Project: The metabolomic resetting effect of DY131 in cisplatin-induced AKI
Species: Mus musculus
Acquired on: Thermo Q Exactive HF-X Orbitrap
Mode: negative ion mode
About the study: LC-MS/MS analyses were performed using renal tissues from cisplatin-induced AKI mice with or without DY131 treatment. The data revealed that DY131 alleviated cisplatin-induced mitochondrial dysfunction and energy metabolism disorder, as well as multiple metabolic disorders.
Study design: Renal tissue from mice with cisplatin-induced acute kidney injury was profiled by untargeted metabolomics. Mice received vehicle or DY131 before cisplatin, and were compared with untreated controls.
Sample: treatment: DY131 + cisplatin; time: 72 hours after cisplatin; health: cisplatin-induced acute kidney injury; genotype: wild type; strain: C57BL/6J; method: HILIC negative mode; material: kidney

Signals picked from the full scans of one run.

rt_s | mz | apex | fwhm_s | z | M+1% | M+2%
63 | 721.502 | 2.3e5 | 7 | - | - | -
63 | 342.247 | 1.6e5 | 8 | - | - | -
63 | 178.053 | 9.7e4 | 5 | - | - | -
63 | 127.002 | 8.5e4 | 28 | - | - | -
63 | 277.122 | 8.4e4 | 4 | - | - | -
64 | 209.066 | 2.4e5 | 5 | - | - | -
64 | 874.594 | 2.0e5 | 22 | 1 | 56 | -
65 | 848.581 | 1.2e5 | 16 | - | - | -
65 | 132.048 | 3.7e4 | 4 | - | - | -
66 | 221.081 | 1.4e5 | 12 | - | - | -
66 | 156.000 | 8.2e4 | 16 | - | - | -
66 | 159.065 | 4.7e4 | 9 | - | - | -
66 | 94.029 | 4.0e4 | 6 | - | - | -
66 | 199.097 | 3.4e4 | 5 | - | - | -
66 | 240.000 | 2.6e4 | 7 | - | - | -
67 | 112.050 | 2.1e5 | 20 | - | - | -
67 | 151.060 | 1.4e5 | 21 | - | - | -
67 | 792.578 | 1.3e5 | 12 | 1 | 52 | -
67 | 889.578 | 1.1e5 | 16 | - | - | -
67 | 878.623 | 1.0e5 | 15 | - | - | -
67 | 114.018 | 8.0e4 | 6 | - | - | -
67 | 243.196 | 7.2e4 | 13 | - | - | -
67 | 825.583 | 7.2e4 | 19 | - | - | -
67 | 218.048 | 6.9e4 | 19 | - | - | -
67 | 144.065 | 6.6e4 | 12 | - | - | -
67 | 107.043 | 5.3e4 | 14 | - | - | -
68 | 890.589 | 1.5e5 | 22 | 1 | 57 | -
68 | 313.238 | 3.5e4 | 6 | - | - | -
68 | 233.154 | 3.3e4 | 5 | - | - | -
68 | 165.054 | 3.3e4 | 7 | - | - | -
69 | 97.039 | 1.4e5 | 28 | - | - | -
69 | 893.611 | 1.2e5 | 21 | 1 | 60 | -
69 | 223.081 | 4.8e4 | 5 | - | - | -
69 | 130.930 | 2.7e4 | 7 | - | - | -
70 | 867.593 | 1.8e5 | 86 | - | - | -
70 | 888.576 | 1.6e5 | 19 | - | - | -
70 | 109.941 | 6.2e4 | 13 | - | - | -
70 | 323.259 | 3.7e4 | 10 | - | - | -
70 | 320.081 | 3.7e4 | 6 | - | - | -
70 | 169.086 | 3.5e4 | 5 | - | - | -
